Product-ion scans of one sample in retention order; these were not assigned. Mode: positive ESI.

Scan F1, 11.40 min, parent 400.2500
mz,intensity
400.2476,602
383.2803,34
383.2303,31
382.3207,10
339.9742,55
339.9318,17
279.9309,11
271.1522,37
220.9155,11
100.1119,24
88.1136,999
88.0779,111
74.0986,76

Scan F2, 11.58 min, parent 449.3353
mz,intensity
449.3389,999
407.1862,5
389.0255,10
388.9316,10
366.2165,28
366.1880,36
354.9376,10
350.3448,47
328.9564,7
100.1151,13
88.1124,16
84.0823,9
59.0634,497

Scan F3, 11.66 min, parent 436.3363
mz,intensity
436.3393,999
419.3164,170
419.2720,24
418.2886,32
401.3362,24
394.2312,24
391.2829,579
377.1932,23
376.0346,23
375.9935,61
375.9532,23
358.9467,22
353.2250,26
353.2083,33
353.1832,82
349.2225,37
349.1893,30
348.0353,22
309.2258,63
287.8957,13
279.1580,69
271.9739,62
263.0535,26
261.1544,19
213.9341,9
167.0835,20
167.0341,97
149.0232,536
127.0851,40
113.0578,13
102.1304,28
100.1123,49
88.1134,141
84.0821,24
71.0860,17
57.0726,9

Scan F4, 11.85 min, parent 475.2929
mz,intensity
475.2961,999
440.3076,49
431.0217,159
419.2470,108
419.2288,48
417.0631,48
415.2646,84
415.2060,24
415.1272,180
415.0824,24
414.9694,48
414.9357,24
393.2886,58
392.9883,35
392.2598,23
392.2138,268
387.0496,69
379.9157,23
373.1530,34
372.9049,91
370.9785,34
363.1739,493
355.2358,22
350.2140,33
336.9026,75
309.1623,41
307.1112,366
305.0170,41
295.1856,101
294.9676,40
278.1598,29
251.0475,130
209.0272,51
105.0266,24
100.1163,29
88.1118,88

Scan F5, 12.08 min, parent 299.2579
mz,intensity
282.2094,30
282.1492,38
281.2478,23
257.1512,33
255.0186,110
243.0639,369
240.1354,17
239.1362,30
239.1020,17
239.0287,17
238.9830,38
238.9331,105
220.9132,17
217.1148,20
212.1427,49
198.1608,19
198.1164,32
198.1005,25
197.0881,19
187.0009,999
180.9778,86
178.9683,24
156.1007,25
153.0153,47
135.0000,17
130.9385,715
127.0857,25
105.0311,46
102.1287,66
100.1134,27
96.9508,129
88.1135,166
84.0816,24
80.9494,19
59.0621,36
57.0717,28

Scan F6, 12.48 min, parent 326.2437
mz,intensity
326.2473,696
309.2284,199
309.1498,57
309.1229,49
308.1873,49
291.2798,37
284.1984,37
284.1696,55
284.1552,50
266.1467,61
265.9876,177
265.9561,58
242.1931,63
241.1965,63
239.1534,43
239.1398,67
239.1027,38
227.1792,70
225.1230,63
224.9816,47
224.1051,58
197.1353,46
183.0841,80
182.0642,38
181.0140,67
171.1120,53
165.0067,50
154.0842,39
128.9579,42
127.0879,54
107.9670,52
100.1138,85
89.1175,69
88.1136,999
88.0777,74
84.0817,53

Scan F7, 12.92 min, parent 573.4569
mz,intensity
573.4640,999
556.4271,29
556.3340,25
538.3359,28
538.3167,6
529.2548,47
529.1753,6
522.3048,37
522.2822,6
515.1797,25
513.2178,31
513.1794,116
511.2405,24
490.3091,18
490.2388,12
490.2247,18
469.2250,44
455.2320,29
453.1779,32
437.1998,11
413.2793,16
412.3445,5
389.1918,16
383.3223,16
365.1879,15
364.9156,15
343.1628,15
261.1206,7
261.1067,22
253.9856,28
252.9857,19
182.1588,11
134.1018,13
101.1187,14
88.1131,19
59.0636,247

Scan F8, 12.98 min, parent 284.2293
mz,intensity
284.2323,684
267.1797,62
267.1506,108
266.1869,36
242.1519,133
242.1124,36
239.1468,107
225.1248,77
224.1382,35
224.0244,58
201.1585,85
201.1226,38
200.1423,31
199.9679,59
199.1818,126
199.1434,31
197.1349,86
197.0988,34
183.1472,33
183.1121,33
183.0780,33
179.9942,52
165.0037,31
163.9680,36
155.0806,42
143.1538,35
141.1031,33
141.0706,30
129.1025,30
127.0878,38
114.9619,68
102.0933,42
100.1124,60
88.1134,999
88.0769,30
84.0822,49

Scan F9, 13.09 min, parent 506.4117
mz,intensity
506.4165,414
489.2372,16
471.2253,70
423.2457,15
419.2336,29
200.9377,10
116.1442,999
100.1101,11
88.1135,251
88.0755,10
74.0991,29

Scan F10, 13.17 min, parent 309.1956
mz,intensity
309.1932,999
291.9628,301
267.1818,40
267.1426,197
267.1080,20
249.9706,10
249.0109,39
248.9682,107
231.9389,89
227.0262,19
226.1881,9
226.1557,51
226.1216,37
226.1095,28
226.0650,9
225.0941,28
223.8887,65
208.1038,45
204.9780,27
183.1092,17
183.0509,8
166.0607,56
156.0748,31
128.9538,42
127.0882,94
112.0509,46
107.9680,29
104.9953,57
100.1121,12
90.9760,18
88.1152,29
84.0829,71
80.9488,11

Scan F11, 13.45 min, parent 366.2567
mz,intensity
366.2594,169
331.2536,23
324.1948,23
283.1751,19
282.1812,27
279.1829,13
279.0938,999
265.1316,13
263.0157,15
223.1093,42
201.0465,105
181.0640,16
127.0880,10
100.1133,14
88.1138,526
88.0778,19
84.0829,14

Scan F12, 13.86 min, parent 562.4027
mz,intensity
562.3976,999
502.1143,21
100.1154,23
88.1140,223
88.0779,15

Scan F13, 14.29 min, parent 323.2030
mz,intensity
281.1989,55
281.1566,88
278.9150,49
264.1319,21
263.9857,35
263.0691,16
262.9814,999
256.9698,32
254.9804,31
240.2110,15
240.1524,135
239.1469,41
222.1246,78
222.0883,22
220.9690,39
219.1246,29
219.0921,41
219.0304,34
218.9563,19
203.0536,19
203.0220,42
202.9591,23
197.1297,23
180.9753,84
180.0769,40
159.0710,62
159.0317,124
158.9683,58
158.0434,16
157.0551,25
138.0299,23
127.0846,33
104.9935,257
98.9763,103
88.1133,35
84.0831,42

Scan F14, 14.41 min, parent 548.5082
mz,intensity
548.5014,900
531.4772,169
531.2913,11
513.4092,11
489.2510,36
488.2832,11
475.4120,999
419.3516,926
219.1737,37
205.1227,25
167.0700,195
163.1120,59
149.0595,428
121.0642,14
107.0496,183
102.1288,16
100.1127,13
88.1123,24
74.0981,13

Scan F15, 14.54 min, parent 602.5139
mz,intensity
537.2513,76
525.2288,34
525.2106,41
100.1144,20
88.1139,999
88.0770,261

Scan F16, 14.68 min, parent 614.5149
mz,intensity
614.5151,999
597.4559,18
597.3883,26
579.5363,18
579.3764,81
563.3434,64
551.3139,10
549.3301,18
521.2491,9
309.0512,15
295.0308,21
281.0158,56
266.9987,19
252.9827,12
238.9670,5
133.0866,5
100.1133,231
83.0877,13

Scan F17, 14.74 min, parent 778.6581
mz,intensity
778.6545,999
761.6285,90
760.6479,28
743.6182,792
731.5826,24
725.6087,93
713.5794,25
701.5816,14
491.3371,21
489.3225,21
473.3265,241
461.2934,61
237.0436,25
221.0474,143
209.0114,15
193.0182,25
116.1444,53

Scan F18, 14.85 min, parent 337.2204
mz,intensity
337.2253,999
295.2077,96
295.1801,77
295.1457,26
292.9974,51
292.8936,26
279.0932,162
277.9568,25
276.9483,90
269.0033,43
254.9862,54
254.1785,36
254.1499,298
254.1136,18
253.1729,24
250.2294,18
250.1591,30
238.1593,49
236.1395,135
235.1545,34
232.9760,26
216.9490,85
212.1061,38
194.0934,70
191.1560,26
186.9951,38
166.0935,29
152.0465,55
128.9547,74
127.0873,17
104.9935,59
100.1149,56
98.9758,19
88.1141,49
84.0826,101
59.0631,76

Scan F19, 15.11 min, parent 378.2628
mz,intensity
378.2599,321
360.9659,11
318.1783,14
318.0208,42
317.9143,31
297.0076,49
295.2211,13
295.1776,102
295.1417,18
284.9832,15
279.0939,999
258.9525,13
257.9680,182
257.9258,44
256.9626,128
255.9795,25
231.0205,15
201.0472,107
197.9219,11
196.1112,11
187.0348,16
181.9228,11
105.0297,24
102.1282,14
100.1127,203
88.1132,44
84.0826,23
83.0877,29

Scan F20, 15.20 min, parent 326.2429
mz,intensity
309.2233,324
309.1624,52
309.1385,36
284.1934,56
284.1584,59
267.1868,24
267.1666,18
267.1423,54
266.9947,45
266.1408,42
265.9898,147
265.9565,132
239.1469,160
227.1345,22
225.1289,44
225.0896,33
224.1035,22
223.9752,55
197.0877,31
183.1166,25
183.1066,35
183.0758,42
181.0138,104
171.1119,34
165.0059,28
155.0797,41
127.0847,31
117.0948,20
102.1305,26
100.1153,63
89.1165,73
88.1137,999
88.0780,64
85.0385,27
84.0827,52
82.9489,22

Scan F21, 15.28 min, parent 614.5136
mz,intensity
614.5154,999
597.4526,25
597.3819,30
579.5382,16
579.3748,82
563.3433,64
551.3171,15
549.3360,11
549.3153,13
521.2548,8
309.0772,7
309.0454,9
295.0289,21
281.0147,67
268.9822,7
266.9998,13
252.9784,7
100.1130,226
83.0870,14

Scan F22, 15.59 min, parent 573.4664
mz,intensity
573.4670,999
513.2368,32
513.1896,46
59.0634,251

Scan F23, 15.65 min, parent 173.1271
mz,intensity
173.1283,489
154.9774,668
131.9653,11
131.0831,378
130.9781,31
128.9971,31
128.0859,21
115.0887,39
113.9515,999
112.9680,200
104.9917,52
90.9763,35
89.0350,134
85.0374,17
74.0624,24
71.9442,136
69.9635,169
58.0695,14
54.9468,20
54.9396,34

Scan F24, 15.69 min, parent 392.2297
mz,intensity
392.2271,44
374.9685,11
356.9388,18
350.9864,11
348.0005,19
331.9997,11
331.9533,77
314.9266,84
309.1729,11
309.1558,11
296.9150,98
286.8944,53
280.1630,79
279.1605,36
271.9392,102
263.0166,28
262.1532,21
254.9053,35
168.0370,60
167.0342,113
150.0268,491
149.0236,999
121.0299,18
114.1370,10
113.1335,19
71.0879,29
57.0740,19

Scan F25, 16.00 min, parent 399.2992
mz,intensity
382.2266,29
381.3163,162
339.1550,82
339.1123,14
339.0370,14
339.0136,14
338.9668,999
320.8719,13
317.2064,26
312.1935,29
312.1751,20
301.1436,13
299.1586,166
295.0546,25
295.0200,13
294.9279,13
294.9121,19
269.1226,12
256.9648,284
255.1863,12
234.8994,40
211.1081,27
199.0753,102
180.9789,67
173.0946,83
133.1008,13
128.9523,34
116.1433,20
102.1293,56
101.0948,33
100.1135,46
89.1172,17
88.1134,163
59.0616,40

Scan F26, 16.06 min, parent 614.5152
mz,intensity
614.5142,999
597.4520,44
597.4078,15
597.3941,6
597.3736,32
579.5410,10
579.5179,13
579.3718,87
567.3505,8
563.3441,100
561.5367,9
561.3451,10
554.3549,10
554.1899,10
551.2908,18
549.3274,23
535.2786,6
521.2681,12
489.0477,9
459.0117,8
429.2197,10
309.0721,10
309.0427,19
296.9965,8
295.0278,28
281.0152,77
268.9873,6
266.9987,23
252.9852,29
238.9624,8
224.9476,8
177.1133,7
133.0875,7
100.1131,249
83.0871,14
55.0567,8

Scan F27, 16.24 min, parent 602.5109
mz,intensity
602.5071,999
555.2775,10
525.2122,21
503.3074,7
88.1137,330
88.0771,81

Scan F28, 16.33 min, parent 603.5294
mz,intensity
568.4579,92
561.2927,46
543.3417,45
543.2233,169
543.1854,23
543.1328,23
538.2621,90
526.2138,266
525.2068,44
520.3034,66
516.3542,66
504.2975,43
504.2658,109
502.2837,43
499.2737,86
213.1671,42
212.1144,56
132.1354,33
128.9530,22
100.1137,29
89.9151,28
89.1158,169
89.0799,37
88.1140,999
88.0772,186

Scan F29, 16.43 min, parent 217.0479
mz,intensity
217.0453,276
175.9845,103
173.0819,34
158.9948,24
158.0127,941
157.9732,37
157.0308,24
157.0147,81
156.9778,24
156.9382,40
135.0034,26
133.9743,71
116.1428,21
115.9621,129
105.0331,13
98.9761,999
97.9916,38
54.9989,14
54.9889,62

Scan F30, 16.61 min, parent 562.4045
mz,intensity
502.1022,32
430.0888,29
102.1267,43
100.1113,78
88.1138,999
88.0754,40

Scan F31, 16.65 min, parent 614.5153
mz,intensity
614.5154,999
597.4530,36
597.3873,28
579.5323,21
579.3732,83
563.3416,83
551.2953,8
549.3250,15
489.0549,5
309.0813,8
309.0481,13
295.0284,16
281.0128,60
266.9975,17
252.9813,14
133.0874,5
100.1129,217
83.0875,14
55.0574,5

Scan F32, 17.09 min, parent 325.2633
mz,intensity
325.2617,949
308.2668,28
308.1546,57
307.2138,35
283.1816,31
283.1640,92
283.0934,20
267.1443,33
266.1864,36
266.1522,59
265.0423,49
264.9898,191
264.9579,20
242.1864,79
242.1525,50
242.1210,31
238.1545,140
224.1735,18
224.1422,48
224.1073,21
223.1073,215
222.9749,54
220.9713,24
204.9365,35
198.1231,17
196.1469,45
183.1146,22
182.1285,27
181.0611,87
140.0068,19
139.0147,62
127.0871,68
116.1442,17
88.1138,999
88.0780,15
84.0827,67

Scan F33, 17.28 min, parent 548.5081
mz,intensity
548.5026,945
531.4766,159
489.2580,42
475.4139,999
465.2662,22
419.3517,810
317.1023,15
219.1746,43
205.1216,24
167.0702,204
163.1115,50
149.0603,372
107.0503,183
102.1285,12
88.1156,24

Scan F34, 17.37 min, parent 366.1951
mz,intensity
366.1981,357
331.9534,23
324.1909,13
314.9257,15
296.9145,30
283.1473,12
282.1921,21
279.0928,999
263.0192,31
261.9966,14
223.1080,34
201.0458,146
181.0607,28
88.1137,372
88.0792,16

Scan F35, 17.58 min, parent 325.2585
mz,intensity
325.2614,600
308.2564,72
308.1747,76
307.2430,55
307.2155,65
307.1687,55
283.1820,66
283.1356,72
266.1852,96
266.1447,38
265.1509,51
264.9903,239
256.9542,50
242.1895,49
242.1619,61
242.1522,55
241.1198,67
238.1555,145
224.1725,62
224.1062,100
223.1080,199
220.9648,81
208.1698,56
199.1386,77
199.0728,44
198.1582,39
196.1397,60
196.1033,55
181.0648,90
180.1031,42
139.0140,78
138.0748,41
127.0864,44
100.1155,49
88.1139,999
84.0811,124

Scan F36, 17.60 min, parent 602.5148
mz,intensity
602.5123,999
600.5493,8
567.3549,5
561.3966,5
558.2725,8
555.2669,13
542.2519,8
537.2784,7
537.2563,6
537.2390,9
525.2138,66
519.2466,17
515.3079,22
498.8578,10
482.2256,17
417.2679,7
212.1365,9
212.1127,9
209.0730,6
177.1060,9
100.1137,9
88.1137,348
88.0768,74

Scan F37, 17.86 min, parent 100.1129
mz,intensity
100.1137,575
83.0877,652
55.0581,999
53.0421,41

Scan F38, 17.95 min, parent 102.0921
mz,intensity
102.0921,570
85.0971,10
74.0994,107
72.0838,19
60.0837,237
60.0474,999
58.0685,176

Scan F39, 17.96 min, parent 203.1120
mz,intensity
190.0391,165
143.0571,752
143.0209,483
142.9385,29
128.9532,200
125.0212,188
111.0053,101
102.0930,170
101.0113,523
98.0979,111
82.9992,999
71.9530,20
67.0587,20
55.0596,18

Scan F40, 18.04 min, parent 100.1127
mz,intensity
100.1150,672
83.0881,774
55.0581,999
54.8922,11
53.0427,42

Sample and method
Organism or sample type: Homo sapiens
Treatment: rest
Clinical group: healthy control
Method: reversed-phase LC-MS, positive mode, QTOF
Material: plasma
Title: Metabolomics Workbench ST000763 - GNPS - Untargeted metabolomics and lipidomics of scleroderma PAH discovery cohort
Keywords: Metabolomics Workbench, ST000763, MS analysis
Accession: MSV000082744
